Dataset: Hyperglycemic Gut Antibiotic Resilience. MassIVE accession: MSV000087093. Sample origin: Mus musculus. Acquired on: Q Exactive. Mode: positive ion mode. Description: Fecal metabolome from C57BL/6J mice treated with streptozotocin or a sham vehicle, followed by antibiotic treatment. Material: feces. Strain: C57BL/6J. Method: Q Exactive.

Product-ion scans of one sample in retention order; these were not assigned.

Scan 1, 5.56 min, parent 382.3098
382.3076|100
72.0798|66
67.0534|40
81.0688|31
95.0843|19
93.0686|18
79.0531|17
98.0585|15
55.0537|14
364.2927|13
91.0531|13
105.0684|13
363.2907|12
69.0690|12
145.0990|11
119.0837|11
70.0640|11
187.1085|11
131.0833|10
85.0271|10
117.0683|10
257.1856|9
109.0997|9
365.2801|8
107.0838|8
68.0565|7
365.3157|7
73.0829|7
329.2623|7
159.1145|6
161.0939|6
82.0722|6
115.0849|6
328.2573|6
121.0991|6
133.0992|6

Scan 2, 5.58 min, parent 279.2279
219.0539|100
201.0436|55
81.0688|18
67.0534|16
173.0492|13
95.0842|13
279.2268|12
79.0532|4
69.0689|4
109.0997|4
93.0685|4
219.1346|4
95.0478|4
171.0338|3
149.0217|3
261.2173|3
123.1154|3
55.0537|3
107.0840|3
113.0943|3
137.1305|3
105.0684|2
57.0693|2
135.1147|2
121.0996|2
183.0330|2
85.1000|2
141.0081|2
95.0031|2
91.0529|2

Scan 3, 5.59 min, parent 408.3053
355.2578|100
373.2679|45
119.0838|13
105.0685|13
159.1146|12
81.0688|12
107.0841|11
95.0842|10
145.0993|10
133.0994|10
213.1608|8
93.0686|8
157.0990|7
131.0840|7
199.1457|7
121.0996|6
91.0530|6
147.1147|6
337.2474|6
171.1143|5
227.1762|5
79.0532|5
67.0534|5
185.1294|5
313.2120|5
109.0996|5
55.0537|5
143.0837|5
241.1912|4
319.2374|4
173.1298|4
239.1754|4
135.1150|4
183.1143|3
117.0683|3
101.0584|3

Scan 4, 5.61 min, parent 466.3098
85.0272|100
466.3098|85
123.0424|59
60.0802|17
305.2066|12
209.1255|6
407.2364|6
144.0999|4
57.0329|4
163.0731|3
110.0698|3
86.0953|3
95.0841|2
149.0575|2
225.1575|2

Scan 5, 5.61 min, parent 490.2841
86.0952|100
116.0691|23
234.1455|19
262.1400|17
70.0642|9
69.0690|8
229.1515|7
375.2220|4
121.0631|2

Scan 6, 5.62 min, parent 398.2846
327.2273|100
345.2375|53
253.1916|50
145.0993|16
159.1145|13
171.1151|11
235.1487|10
107.0841|10
143.0835|10
81.0687|9
363.2483|9
133.0994|8
93.0686|8
95.0842|8
105.0687|8
398.2819|7
70.0643|7
157.0991|7
67.0534|6
119.0838|6
185.1302|6
91.0529|6
121.0994|6
309.2179|6
131.0838|5
147.1147|5
79.0532|5
254.1983|5
86.0953|5
239.1764|5
135.1152|5
161.1301|4
109.0995|4
217.1194|4
281.2227|4
173.1299|4

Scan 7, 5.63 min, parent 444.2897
84.0432|100
130.0482|96
148.0584|69
102.0536|32
81.0688|22
279.2281|21
67.0534|19
95.0843|16
109.0998|11
69.0690|8
93.0685|8
55.0537|6
79.0531|5
107.0841|5
105.0685|5
83.0843|5
121.0994|4
91.0531|4
297.2388|4
152.0689|4
123.1154|4
133.0993|4
86.0952|4
84.0796|4
119.0838|4
125.0944|3
135.1147|3
56.0490|3
117.0682|3
71.0845|3
97.1001|3
261.2174|3
147.1149|3
70.0642|3
189.1099|3
57.0694|3

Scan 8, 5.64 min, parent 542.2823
162.1103|100
103.0376|14
60.0802|11
85.0272|7
483.2095|5
102.0900|4

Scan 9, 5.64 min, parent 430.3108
85.0272|100
430.3102|82
60.0802|14
287.2180|9
81.0687|7
95.0843|6
67.0534|6
69.0690|5
93.0685|4
121.0992|4
83.0843|4
144.1000|4
135.1151|3
57.0330|3
105.0684|3
109.1000|3
79.0531|3
107.0840|3
55.0537|3
91.0530|2
84.0796|2
114.0646|2
223.2017|2
97.1000|2
57.0693|2

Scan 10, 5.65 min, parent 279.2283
219.0538|100
201.0436|52
81.0688|23
67.0534|21
279.2278|17
95.0842|15
173.0492|15
109.0996|7
93.0685|6
95.0480|4
79.0531|4
107.0842|4
55.0537|4
123.1151|3
69.0691|3
149.0216|3
121.0997|3
171.0334|3
83.0841|3
137.1306|3
105.0432|3
261.2170|3
85.0997|3
91.0528|3
243.2072|2
57.0692|2
145.0992|2
129.0678|2

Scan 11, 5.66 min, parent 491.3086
86.0952|100
84.0796|58
473.2944|45
116.0690|24
234.1455|15
491.3031|15
69.0690|13
87.0984|13
130.0845|13
262.1398|12
82.0640|11
70.0642|11
255.1665|9
128.0689|9
128.1053|8
229.1517|7
263.1431|6
235.1489|6
166.1565|5
81.0688|5
327.1906|4
183.1831|4
455.2823|4
126.0895|4
55.0537|4
121.0632|4
405.2324|3
192.1357|3
67.0534|3
95.0842|3
105.0683|3
107.0840|3
79.0530|3
100.1108|3
210.1447|3
93.0686|3

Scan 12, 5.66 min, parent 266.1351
179.0917|100
150.0531|48
151.0608|24
266.1344|22
136.0375|8
220.1304|8
180.0993|3
202.1198|3
138.0894|3
